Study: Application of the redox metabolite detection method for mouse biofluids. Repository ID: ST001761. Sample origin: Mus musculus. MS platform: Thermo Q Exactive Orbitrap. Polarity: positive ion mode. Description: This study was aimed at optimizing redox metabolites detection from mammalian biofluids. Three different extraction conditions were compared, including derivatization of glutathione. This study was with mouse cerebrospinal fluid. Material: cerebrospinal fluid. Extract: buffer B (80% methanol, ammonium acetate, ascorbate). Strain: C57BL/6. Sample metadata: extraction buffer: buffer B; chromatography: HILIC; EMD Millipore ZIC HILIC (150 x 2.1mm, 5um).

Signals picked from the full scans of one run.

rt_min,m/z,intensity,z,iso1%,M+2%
17.19,139.018,8.6e4,-,-,-
17.19,166.107,3.0e4,-,-,-
17.19,254.175,2.5e4,-,-,-
17.19,380.241,2.4e4,-,-,-
17.19,444.331,2.1e4,-,-,-
17.19,208.133,2.0e4,-,-,-
17.19,140.959,1.9e4,-,-,-
17.19,288.195,1.7e4,-,-,-
17.19,200.128,1.6e4,-,-,-
17.19,134.118,1.6e4,-,-,-
17.21,140.107,3.1e4,-,-,-
17.21,220.133,3.1e4,-,-,-
17.21,163.112,2.1e4,-,-,-
17.21,169.170,1.7e4,-,-,-
17.24,201.160,2.2e4,-,-,-
17.24,240.096,1.9e4,-,-,-
17.24,211.096,1.9e4,-,-,-
17.24,277.957,1.8e4,-,-,-
17.24,191.128,1.6e4,-,-,-
17.26,195.088,2.1e4,-,-,-
17.26,159.157,2.1e4,-,-,-
17.26,187.133,1.9e4,-,-,-
17.26,164.136,1.8e4,-,-,-
17.26,116.016,1.6e4,-,-,-
17.29,154.086,3.3e4,-,-,-
17.29,250.994,3.0e4,-,-,-
17.29,125.038,3.0e4,-,-,-
17.29,174.112,2.1e4,-,-,-
17.31,352.921,3.8e4,-,-,-
17.31,304.936,2.1e4,-,-,-
17.31,309.227,1.9e4,-,-,-
17.31,244.932,1.9e4,-,-,-
17.31,180.964,1.7e4,-,-,-
17.34,476.198,2.2e4,-,-,-
17.34,218.895,2.0e4,-,-,-
17.36,126.091,2.4e4,-,-,-
17.36,400.856,2.1e4,-,-,-
17.36,155.081,1.8e4,-,-,-
17.36,227.200,1.7e4,-,-,-
17.36,364.136,1.7e4,-,-,-
17.36,144.102,1.6e4,-,-,-
17.36,170.154,1.5e4,-,-,-
17.39,139.018,7.9e4,-,-,-
17.39,129.102,3.0e4,-,-,-
17.39,182.024,2.0e4,-,-,-
17.39,312.228,1.8e4,-,-,-
17.39,153.102,1.5e4,-,-,-
17.41,305.268,2.0e4,-,-,-
17.41,335.944,1.8e4,-,-,-
17.41,334.960,1.5e4,-,-,-
17.44,98.096,2.5e4,-,-,-
17.44,210.112,2.3e4,-,-,-
17.44,517.429,2.2e4,-,-,-
17.44,453.902,2.1e4,-,-,-
17.44,424.363,2.1e4,-,-,-
17.44,209.165,1.9e4,-,-,-
17.44,127.050,1.5e4,-,-,-
17.46,332.005,2.4e4,-,-,-
17.46,136.076,2.0e4,-,-,-
17.46,141.066,2.0e4,-,-,-
17.46,223.096,1.9e4,-,-,-
17.46,190.050,1.6e4,-,-,-
17.49,113.071,1.8e4,-,-,-
17.51,106.086,2.8e4,-,-,-
17.51,335.906,2.3e4,-,-,-
17.51,145.019,2.0e4,-,-,-
17.51,109.076,1.9e4,-,-,-
17.51,251.070,1.9e4,-,-,-
17.51,417.238,1.7e4,-,-,-
17.51,189.123,1.6e4,-,-,-
17.54,139.018,8.8e4,-,-,-
17.54,230.139,2.3e4,-,-,-
17.54,165.139,1.8e4,-,-,-
17.54,180.044,1.8e4,-,-,-
17.54,91.054,1.7e4,-,-,-
17.56,142.086,2.9e4,-,-,-
17.56,239.128,2.0e4,-,-,-
17.56,141.102,1.6e4,-,-,-
17.59,394.352,1.9e4,-,-,-
17.59,89.071,1.6e4,-,-,-
17.61,201.160,1.8e4,-,-,-
17.61,247.226,1.5e4,-,-,-
17.64,274.994,8.6e4,-,-,-
17.64,181.939,3.6e4,-,-,-
17.64,125.038,2.7e4,-,-,-
17.64,460.269,2.2e4,-,-,-
17.64,151.075,2.0e4,-,-,-
17.64,686.199,1.9e4,-,-,-
17.64,139.087,1.6e4,-,-,-
17.66,257.967,7.2e4,-,-,-
17.66,127.075,2.9e4,-,-,-
17.66,327.077,2.0e4,-,-,-
17.69,233.967,9.2e4,-,-,-
17.69,212.164,2.6e4,-,-,-
17.69,141.066,1.7e4,-,-,-
17.69,144.102,1.7e4,-,-,-
17.71,155.982,1.9e4,-,-,-
17.71,147.076,1.7e4,-,-,-
17.74,156.149,3.8e4,-,-,-
17.74,166.064,2.0e4,-,-,-
17.74,89.107,1.8e4,-,-,-
17.74,211.952,1.7e4,-,-,-
17.74,126.066,1.7e4,-,-,-
17.74,277.957,1.6e4,-,-,-
17.76,438.840,3.0e4,-,-,-
17.76,254.175,2.0e4,-,-,-
17.79,98.984,3.2e4,-,-,-
17.79,185.092,2.2e4,-,-,-
17.79,222.965,2.0e4,-,-,-
17.79,297.925,1.8e4,-,-,-
17.81,280.983,5.2e4,-,-,-
17.81,234.148,1.8e4,-,-,-
17.81,352.937,1.7e4,-,-,-
17.81,210.112,1.5e4,-,-,-
17.84,375.902,3.0e4,-,-,-
17.84,413.884,2.4e4,-,-,-
17.84,380.240,2.0e4,-,-,-
17.84,154.948,1.8e4,-,-,-
17.84,288.195,1.7e4,-,-,-
17.86,139.018,9.3e4,-,-,-
17.86,109.076,1.7e4,-,-,-
17.86,444.331,1.6e4,-,-,-
17.86,124.076,1.6e4,-,-,-
17.89,251.978,2.8e4,-,-,-
17.89,570.456,2.0e4,-,-,-
17.89,526.430,1.9e4,-,-,-
17.89,146.081,1.7e4,-,-,-
17.91,178.123,3.4e4,-,-,-
17.91,157.086,2.7e4,-,-,-
17.91,312.899,1.9e4,-,-,-
17.91,499.204,1.8e4,-,-,-
17.91,200.128,1.7e4,-,-,-
17.91,171.959,1.6e4,-,-,-
17.94,452.880,2.9e4,-,-,-
17.94,118.068,2.9e4,-,-,-
17.94,332.999,2.7e4,-,-,-
17.94,492.404,2.2e4,-,-,-
17.94,190.050,2.1e4,-,-,-
17.94,539.163,2.0e4,-,-,-
17.94,156.077,1.9e4,-,-,-
17.94,234.134,1.9e4,-,-,-
17.94,126.128,1.8e4,-,-,-
17.94,468.389,1.7e4,-,-,-
17.94,449.366,1.6e4,-,-,-
17.94,376.899,1.5e4,-,-,-
17.97,117.139,2.7e4,-,-,-
17.97,156.102,2.4e4,-,-,-
17.97,230.139,2.0e4,-,-,-
17.97,191.128,2.0e4,-,-,-
17.97,476.198,1.8e4,-,-,-
17.97,210.185,1.7e4,-,-,-
17.99,351.937,9.1e4,-,-,-
17.99,102.013,3.8e4,-,-,-
17.99,159.065,2.3e4,-,-,-
17.99,126.102,1.7e4,-,-,-
17.99,157.097,1.6e4,-,-,-
18.02,311.944,5.6e4,-,-,-
18.02,378.900,3.9e4,-,-,-
18.02,155.990,2.9e4,-,-,-
18.02,189.148,2.6e4,-,-,-
18.02,145.122,1.6e4,-,-,-
18.04,126.055,3.7e4,-,-,-
18.04,173.154,3.6e4,-,-,-
18.04,203.993,2.3e4,-,-,-
18.04,550.217,2.2e4,-,-,-
18.04,154.123,1.8e4,-,-,-
18.04,415.211,1.8e4,-,-,-
18.04,152.071,1.7e4,-,-,-
18.07,144.043,2.5e4,-,-,-
18.07,120.089,2.5e4,-,-,-
18.07,552.291,2.0e4,-,-,-
18.07,136.076,2.0e4,-,-,-
18.07,107.085,1.6e4,-,-,-
18.09,759.219,2.6e4,-,-,-
18.09,251.070,2.5e4,-,-,-
18.09,359.921,2.4e4,-,-,-
18.09,337.940,2.4e4,-,-,-
18.09,187.096,2.1e4,-,-,-
18.09,247.226,1.9e4,-,-,-
18.09,84.044,1.8e4,-,-,-
18.09,352.971,1.6e4,-,-,-
18.09,394.352,1.6e4,-,-,-
18.09,126.066,1.6e4,-,-,-
18.12,256.983,4.5e4,-,-,-
18.12,125.038,3.2e4,-,-,-
18.12,375.925,2.4e4,-,-,-
18.12,223.980,1.8e4,-,-,-
18.12,174.112,1.7e4,-,-,-
18.12,199.133,1.6e4,-,-,-
18.14,278.268,2.3e4,-,-,-
18.14,112.095,2.0e4,-,-,-
18.14,208.133,2.0e4,-,-,-
18.14,112.039,1.8e4,-,-,-
18.14,235.154,1.8e4,-,-,-
18.17,340.267,4.7e4,-,-,-
18.17,350.326,2.4e4,-,-,-
18.17,210.112,1.8e4,-,-,-
18.17,231.159,1.8e4,-,-,-
18.17,251.164,1.7e4,-,-,-
18.17,138.103,1.6e4,-,-,-
18.22,221.017,3.5e4,-,-,-
18.22,170.925,1.8e4,-,-,-
18.22,281.970,1.5e4,-,-,-
18.27,346.981,2.9e4,-,-,-
18.27,125.060,2.2e4,-,-,-
18.27,177.112,1.9e4,-,-,-
18.29,277.957,1.8e4,-,-,-
18.32,400.882,2.8e4,-,-,-
18.32,418.893,2.6e4,-,-,-
18.32,288.195,2.4e4,-,-,-
18.32,237.169,2.2e4,-,-,-
18.32,201.160,2.0e4,-,-,-
18.32,269.004,1.8e4,-,-,-
18.34,139.018,9.1e4,-,-,-
18.34,152.071,1.9e4,-,-,-
18.34,144.102,1.8e4,-,-,-
18.34,191.128,1.6e4,-,-,-
18.37,422.864,4.3e4,-,-,-
18.37,300.923,3.0e4,-,-,-
18.37,129.066,2.1e4,-,-,-
18.37,126.066,2.1e4,-,-,-
18.37,244.932,1.8e4,-,-,-
18.39,196.967,4.2e4,-,-,-
18.39,74.099,2.9e4,-,-,-
18.39,335.906,2.2e4,-,-,-
18.39,167.081,1.8e4,-,-,-
18.39,340.881,1.6e4,-,-,-
18.39,275.164,1.6e4,-,-,-
18.42,98.984,3.9e4,-,-,-
18.42,193.159,2.1e4,-,-,-
18.42,190.050,1.6e4,-,-,-
18.44,179.990,2.6e4,-,-,-
18.44,686.199,2.4e4,-,-,-
18.44,126.091,2.2e4,-,-,-
18.44,200.128,1.7e4,-,-,-
18.44,227.200,1.6e4,-,-,-
18.44,201.112,1.6e4,-,-,-
18.44,221.074,1.6e4,-,-,-
18.47,133.101,1.9e4,-,-,-
18.47,219.971,1.7e4,-,-,-
18.52,195.983,2.2e4,-,-,-
18.54,340.915,2.4e4,-,-,-
18.57,98.984,3.5e4,-,-,-
18.57,285.200,2.4e4,-,-,-
18.57,198.962,2.0e4,-,-,-
18.57,199.133,1.6e4,-,-,-
18.59,457.157,2.6e4,-,-,-
18.59,116.071,2.0e4,-,-,-
18.59,125.060,2.0e4,-,-,-
18.59,550.217,1.9e4,-,-,-
18.59,126.128,1.9e4,-,-,-
18.59,96.044,1.6e4,-,-,-
18.59,468.388,1.6e4,-,-,-
18.62,126.055,3.3e4,-,-,-
18.62,127.087,2.9e4,-,-,-
18.62,96.081,2.8e4,-,-,-
18.62,189.123,1.6e4,-,-,-
18.64,113.071,2.0e4,-,-,-
18.64,760.217,1.8e4,-,-,-
18.67,244.190,2.2e4,-,-,-
18.67,136.076,1.8e4,-,-,-
18.67,440.874,1.7e4,-,-,-
18.67,444.331,1.5e4,-,-,-
18.69,118.050,2.7e4,-,-,-
18.69,182.024,2.4e4,-,-,-
18.69,188.941,2.1e4,-,-,-
18.69,154.123,1.6e4,-,-,-
18.69,476.198,1.6e4,-,-,-
18.69,117.102,1.5e4,-,-,-
18.72,174.001,6.8e4,-,-,-
18.72,140.959,2.3e4,-,-,-
18.72,185.127,2.3e4,-,-,-
18.72,338.894,2.1e4,-,-,-
18.72,438.378,1.8e4,-,-,-
18.72,539.163,1.8e4,-,-,-
18.72,300.201,1.8e4,-,-,-
18.72,137.025,1.7e4,-,-,-
18.74,139.018,7.5e4,-,-,-
18.74,137.096,2.3e4,-,-,-
18.74,416.871,1.9e4,-,-,-
18.74,156.077,1.8e4,-,-,-
18.74,251.070,1.7e4,-,-,-
18.77,297.925,2.1e4,-,-,-
18.77,154.050,2.1e4,-,-,-
18.79,126.055,3.4e4,-,-,-
18.79,215.973,2.2e4,-,-,-
18.79,280.162,2.2e4,-,-,-
18.79,251.046,2.1e4,-,-,-
18.79,327.077,1.8e4,-,-,-
18.82,119.040,6.0e4,-,-,-
18.82,98.096,2.5e4,-,-,-
18.82,145.122,2.3e4,-,-,-
18.82,360.863,1.8e4,-,-,-
18.82,159.157,1.8e4,-,-,-
18.82,240.096,1.7e4,-,-,-
18.82,116.002,1.7e4,-,-,-
18.82,211.096,1.6e4,-,-,-
18.82,526.430,1.5e4,-,-,-
18.85,400.856,3.6e4,-,-,-
18.85,135.076,2.3e4,-,-,-
18.85,277.179,1.7e4,-,-,-
18.87,219.983,7.5e4,-,-,-
18.87,620.435,2.1e4,-,-,-
18.87,141.102,1.9e4,-,-,-
18.87,200.951,1.8e4,-,-,-
18.87,166.123,1.6e4,-,-,-
18.90,127.112,2.6e4,-,-,-
18.90,436.341,2.6e4,-,-,-
18.92,334.873,2.7e4,-,-,-
18.92,254.175,2.0e4,-,-,-
18.92,112.095,1.9e4,-,-,-
18.92,499.204,1.8e4,-,-,-
18.92,200.172,1.7e4,-,-,-
18.92,278.268,1.6e4,-,-,-
18.95,664.461,2.2e4,-,-,-
18.95,371.315,1.8e4,-,-,-
18.95,294.206,1.6e4,-,-,-
18.97,460.822,1.8e4,-,-,-
18.97,142.948,1.7e4,-,-,-
18.97,440.837,1.7e4,-,-,-
18.97,174.112,1.7e4,-,-,-
19.00,120.024,7.5e4,-,-,-
19.00,300.897,3.1e4,-,-,-
19.00,114.111,3.1e4,-,-,-
19.00,212.164,2.2e4,-,-,-
19.00,322.905,1.9e4,-,-,-
19.00,208.133,1.7e4,-,-,-
19.00,239.102,1.6e4,-,-,-
19.02,125.038,2.1e4,-,-,-
19.05,362.897,7.5e4,-,-,-
19.05,139.050,5.3e4,-,-,-
19.05,157.097,1.9e4,-,-,-
19.05,339.131,1.8e4,-,-,-
19.05,160.133,1.6e4,-,-,-
19.07,384.879,2.8e4,-,-,-
19.07,164.930,1.9e4,-,-,-
19.07,143.081,1.8e4,-,-,-
19.07,184.920,1.8e4,-,-,-
19.07,214.939,1.7e4,-,-,-
19.10,290.884,3.6e4,-,-,-
19.10,164.128,2.0e4,-,-,-
19.12,398.872,5.2e4,-,-,-
19.12,240.930,3.7e4,-,-,-
19.12,322.879,3.5e4,-,-,-
19.12,366.868,2.8e4,-,-,-
19.12,388.850,2.6e4,-,-,-
19.12,201.160,2.3e4,-,-,-
19.12,280.911,2.3e4,-,-,-
19.12,332.162,2.1e4,-,-,-
19.12,100.039,2.0e4,-,-,-
19.12,202.933,1.9e4,-,-,-
19.12,405.299,1.5e4,-,-,-
19.15,374.857,8.8e4,-,-,-
19.15,292.908,8.3e4,-,-,-
19.15,414.849,7.7e4,-,-,-
19.15,242.914,7.4e4,-,-,-
19.15,306.902,4.2e4,-,-,-
19.15,250.891,4.1e4,-,-,-
19.15,284.920,4.0e4,-,-,-
19.15,126.055,3.3e4,-,-,-
19.15,129.091,2.4e4,-,-,-
19.15,75.093,2.2e4,-,-,-
19.15,173.117,2.1e4,-,-,-
19.15,348.877,2.1e4,-,-,-
19.15,141.066,1.9e4,-,-,-
19.15,124.097,1.9e4,-,-,-
19.15,177.112,1.9e4,-,-,-
19.15,758.719,1.9e4,-,-,-
19.15,240.096,1.7e4,-,-,-
19.15,126.128,1.5e4,-,-,-
19.17,286.928,8.0e4,-,-,-
19.17,484.895,7.6e4,-,-,-
19.17,546.793,6.2e4,-,-,-
19.17,586.785,5.1e4,-,-,-
19.17,358.879,4.8e4,-,-,-
19.17,676.770,4.4e4,-,-,-
19.17,312.907,3.9e4,-,-,-
19.17,202.068,3.9e4,-,-,-
19.17,480.821,3.9e4,-,-,-
19.17,454.842,3.6e4,-,-,-
19.17,478.837,2.8e4,-,-,-
19.17,346.894,2.5e4,-,-,-
19.17,412.866,2.5e4,-,-,-
19.17,187.133,2.1e4,-,-,-
19.17,194.154,2.0e4,-,-,-
19.17,116.071,1.9e4,-,-,-
19.17,356.855,1.9e4,-,-,-
19.17,153.102,1.8e4,-,-,-
19.17,396.848,1.7e4,-,-,-
19.17,155.070,1.7e4,-,-,-
19.17,112.095,1.6e4,-,-,-
19.20,250.050,8.3e4,-,-,-
19.20,378.878,5.4e4,-,-,-
19.20,652.757,4.8e4,-,-,-
19.20,444.851,3.8e4,-,-,-
19.20,160.181,2.9e4,-,-,-
19.20,692.747,2.3e4,-,-,-
19.20,115.075,2.2e4,-,-,-
19.20,89.107,2.0e4,-,-,-
19.20,184.133,1.5e4,-,-,-
